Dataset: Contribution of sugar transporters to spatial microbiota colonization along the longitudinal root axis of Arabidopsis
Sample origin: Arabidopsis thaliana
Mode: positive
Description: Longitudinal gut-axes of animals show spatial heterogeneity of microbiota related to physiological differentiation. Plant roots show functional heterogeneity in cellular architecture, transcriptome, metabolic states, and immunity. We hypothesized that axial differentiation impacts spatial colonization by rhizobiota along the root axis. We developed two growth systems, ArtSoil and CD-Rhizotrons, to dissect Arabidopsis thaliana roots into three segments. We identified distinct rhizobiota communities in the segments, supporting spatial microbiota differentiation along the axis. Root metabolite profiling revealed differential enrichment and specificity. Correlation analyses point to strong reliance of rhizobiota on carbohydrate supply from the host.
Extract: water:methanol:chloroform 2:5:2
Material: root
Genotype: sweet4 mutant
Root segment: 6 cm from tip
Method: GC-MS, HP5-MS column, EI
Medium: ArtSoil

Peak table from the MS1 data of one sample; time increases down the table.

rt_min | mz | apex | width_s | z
10.57 | 82.0 | 2.6e3 | 1 | -
10.57 | 224.0 | 1.0e4 | 1 | 1
10.57 | 283.2 | 6.3e3 | 1 | 1
10.57 | 70.0 | 2.7e3 | 4 | -
10.57 | 352.1 | 2.7e3 | 2 | 1
10.58 | 337.1 | 3.5e3 | 2 | 1
10.58 | 111.0 | 2.6e3 | 2 | -
10.58 | 83.0 | 2.5e3 | 2 | -
10.58 | 129.1 | 8.5e3 | 2 | -
10.58 | 157.1 | 6.5e3 | 2 | 1
10.59 | 252.0 | 6.1e3 | 2 | 1
10.60 | 209.0 | 3.1e3 | 2 | 1
10.60 | 128.0 | 2.8e3 | 2 | -
10.62 | 174.0 | 2.4e3 | 2 | -
10.64 | 350.1 | 4.0e3 | 2 | 1
10.65 | 144.0 | 2.5e3 | 2 | -
10.72 | 255.1 | 5.9e3 | 2 | -
10.72 | 70.1 | 5.4e3 | 1 | -
10.72 | 299.1 | 4.6e3 | 2 | 1
10.72 | 210.9 | 3.7e3 | 2 | 1
10.73 | 269.0 | 3.1e3 | 2 | -
10.77 | 139.0 | 5.1e3 | 1 | -
10.77 | 229.1 | 4.1e3 | 2 | -
10.79 | 179.0 | 7.2e3 | 2 | 1
10.79 | 211.0 | 1.9e4 | 1 | 1
10.79 | 253.0 | 6.4e3 | 2 | 1
10.79 | 243.0 | 3.6e3 | 2 | 1
10.79 | 225.1 | 2.8e3 | 1 | -
10.79 | 227.0 | 2.9e3 | 2 | 1
10.82 | 142.1 | 5.8e3 | 2 | -
10.82 | 206.0 | 4.4e3 | 2 | -
10.82 | 283.1 | 3.1e3 | 1 | 1
10.83 | 100.0 | 4.0e3 | 2 | -
10.89 | 341.0 | 1.8e4 | 2 | 1
10.89 | 505.2 | 6.3e3 | 2 | 1
10.89 | 383.0 | 3.5e3 | 2 | -
10.90 | 503.2 | 1.7e4 | 2 | 1
10.90 | 399.0 | 1.0e4 | 1 | 1
10.90 | 221.1 | 9.9e3 | 3 | -
10.90 | 325.0 | 4.6e3 | 1 | -
10.90 | 401.0 | 3.5e3 | 2 | 1
10.90 | 384.9 | 2.6e3 | 2 | 1
10.90 | 271.1 | 6.8e3 | 1 | 1
10.90 | 200.0 | 2.6e3 | 2 | -
10.90 | 98.0 | 4.8e3 | 2 | -
10.91 | 70.1 | 3.7e3 | 3 | -
10.91 | 71.1 | 7.2e3 | 2 | -
10.91 | 85.1 | 5.0e3 | 3 | -
10.92 | 204.0 | 2.4e3 | 2 | -
10.92 | 116.0 | 3.6e3 | 2 | -
10.92 | 99.1 | 3.5e3 | 2 | -
10.92 | 118.0 | 2.6e3 | 2 | -
10.92 | 335.1 | 2.2e4 | 2 | 1
10.92 | 101.0 | 2.1e4 | 2 | 1
10.92 | 307.1 | 1.8e4 | 2 | 1
10.92 | 265.1 | 1.6e4 | 2 | 1
10.92 | 217.1 | 1.5e4 | 2 | 1
10.92 | 117.0 | 1.5e4 | 2 | -
10.92 | 263.1 | 1.3e4 | 2 | 1
10.92 | 171.0 | 1.3e4 | 2 | 1
10.92 | 72.1 | 9.9e3 | 2 | -
10.92 | 143.0 | 8.9e3 | 2 | 1
10.92 | 306.1 | 8.6e3 | 2 | -
10.92 | 319.1 | 7.3e3 | 2 | 1
10.92 | 305.1 | 4.9e3 | 2 | -
10.92 | 135.0 | 4.0e3 | 2 | -
10.92 | 203.0 | 3.2e3 | 2 | -
10.92 | 115.0 | 3.1e3 | 2 | -
10.92 | 119.0 | 2.9e3 | 2 | -
10.93 | 163.1 | 3.1e3 | 2 | -
10.93 | 222.0 | 2.7e3 | 4 | -
10.94 | 84.0 | 6.1e3 | 2 | -
10.95 | 209.0 | 2.8e3 | 2 | -
10.96 | 129.0 | 5.4e3 | 2 | -
10.96 | 243.1 | 3.7e3 | 1 | -
10.99 | 99.1 | 4.4e3 | 4 | -
10.99 | 123.0 | 2.5e3 | 2 | -
10.99 | 97.1 | 4.8e3 | 3 | -
11.01 | 200.1 | 2.5e3 | 2 | -
11.02 | 174.1 | 2.1e4 | 4 | 1
11.02 | 86.0 | 3.6e3 | 4 | -
11.02 | 161.1 | 9.9e3 | 2 | 1
11.02 | 88.0 | 4.2e3 | 2 | -
11.02 | 146.0 | 4.0e3 | 3 | -
11.02 | 89.0 | 2.5e3 | 3 | -
11.03 | 115.0 | 1.7e4 | 2 | -
11.03 | 100.0 | 1.4e4 | 2 | -
11.03 | 103.0 | 1.2e4 | 2 | 1
11.03 | 128.0 | 1.0e4 | 2 | -
11.03 | 101.0 | 8.7e3 | 2 | -
11.03 | 201.1 | 2.7e3 | 2 | -
11.03 | 102.0 | 2.6e3 | 3 | -
11.03 | 243.1 | 1.8e4 | 1 | 1
11.03 | 129.0 | 3.9e3 | 2 | -
11.03 | 111.0 | 3.8e3 | 2 | -
11.03 | 145.0 | 2.7e3 | 2 | -
11.03 | 141.0 | 2.6e3 | 2 | -
11.04 | 227.1 | 2.9e3 | 3 | -
11.06 | 221.1 | 6.8e3 | 2 | 1
11.06 | 341.0 | 3.3e3 | 2 | -
